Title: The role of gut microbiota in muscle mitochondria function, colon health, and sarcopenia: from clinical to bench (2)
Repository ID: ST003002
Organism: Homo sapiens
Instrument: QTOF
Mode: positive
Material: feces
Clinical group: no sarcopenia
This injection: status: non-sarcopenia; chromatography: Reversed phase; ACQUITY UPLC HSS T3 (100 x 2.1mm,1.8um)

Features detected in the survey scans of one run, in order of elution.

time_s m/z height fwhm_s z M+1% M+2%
15 158.963 3.1e2 3 - - -
26 130.159 3.3e2 4 - - -
27 959.959 3.3e2 10 - - -
28 158.963 3.1e2 16 - - -
35 959.960 2.7e2 6 - - -
37 158.964 3.0e2 2 - - -
41 207.050 1.1e3 1 - - -
41 202.969 9.0e2 2 - - -
41 114.893 6.2e2 2 - - -
41 387.030 4.1e2 2 - - -
41 237.891 9.0e2 2 - - -
41 562.928 7.7e2 2 - - -
41 464.951 7.1e2 2 - - -
41 302.944 7.0e2 2 - - -
41 319.894 6.6e2 2 - - -
41 400.921 6.5e2 2 - - -
42 596.874 1.2e3 2 - - -
42 430.870 1.2e3 2 - - -
42 676.878 1.2e3 2 - - -
42 498.898 1.1e3 2 - - -
42 612.848 1.1e3 2 - - -
42 692.851 1.1e3 2 - - -
42 220.942 7.9e2 2 - - -
42 660.905 5.9e2 2 - - -
42 403.004 5.2e2 2 - - -
42 84.911 4.1e2 2 - - -
44 161.129 1.3e3 1 - - -
44 70.065 1.2e3 2 - - -
46 165.967 1.0e3 2 - - -
46 197.989 1.0e3 2 - - -
46 223.025 9.5e2 2 - - -
46 145.170 8.0e2 3 - - -
47 84.911 2.8e2 3 - - -
47 414.896 1.3e3 2 - - -
47 334.892 8.4e2 2 - - -
47 318.918 6.8e2 2 - - -
48 138.939 1.3e3 2 - - -
48 300.946 7.3e2 2 - - -
48 236.916 7.1e2 2 - - -
48 398.923 3.8e2 2 - - -
48 191.982 1.0e3 2 - - -
48 193.998 1.0e3 2 - - -
49 225.159 1.2e3 2 - - -
49 116.107 7.6e2 2 - - -
49 107.126 7.0e2 2 - - -
49 93.058 4.3e2 2 - - -
49 268.231 3.9e2 2 - - -
49 324.257 1.3e3 2 - - -
49 260.053 1.3e3 2 - - -
49 78.035 1.0e3 3 - - -
49 123.092 7.2e2 3 - - -
49 174.896 5.4e2 3 - - -
49 80.050 4.7e2 2 - - -
50 162.112 1.0e3 3 - - -
50 84.045 7.9e2 3 - - -
50 196.133 6.9e2 3 - - -
50 83.050 6.8e2 3 - - -
50 148.061 5.9e2 3 - - -
50 98.097 5.7e2 3 - - -
50 141.066 4.7e2 2 - - -
50 150.091 4.4e2 2 - - -
50 296.226 4.1e2 3 - - -
50 171.113 4.0e2 3 - - -
50 124.040 1.0e3 2 - - -
50 149.107 6.0e2 2 - - -
50 256.081 5.8e2 2 - - -
50 137.107 5.1e2 2 - - -
50 190.118 4.1e2 2 - - -
51 154.086 1.3e3 5 - - -
51 166.086 1.2e3 3 - - -
51 155.082 1.2e3 3 - - -
51 171.149 6.7e2 3 - - -
51 168.102 6.5e2 3 - - -
51 204.102 6.0e2 3 - - -
51 145.133 5.6e2 3 - - -
51 176.128 5.0e2 2 - - -
51 114.092 4.0e2 2 - - -
51 185.128 3.9e2 2 - - -
51 157.097 3.2e2 2 - - -
51 182.081 1.3e3 3 - - -
51 152.071 1.2e3 3 - - -
51 224.128 8.9e2 4 - - -
51 210.112 8.5e2 3 - - -
51 96.044 6.4e2 2 - - -
51 241.155 6.1e2 4 - - -
51 227.141 5.7e2 3 - - -
51 196.096 5.1e2 2 - - -
51 136.076 4.7e2 2 - - -
51 128.106 3.7e2 2 - - -
52 237.124 5.9e2 2 - - -
52 229.119 3.0e2 2 - - -
52 220.119 1.3e3 3 - - -
52 103.039 9.9e2 5 - - -
52 85.029 3.4e2 6 - - -
53 82.495 1.1e3 8 - - -
53 145.170 1.1e3 2 - - -
53 258.994 1.0e3 5 - - -
53 112.112 9.6e2 3 - - -
53 276.981 9.0e2 6 - - -
53 176.011 8.5e2 2 - - -
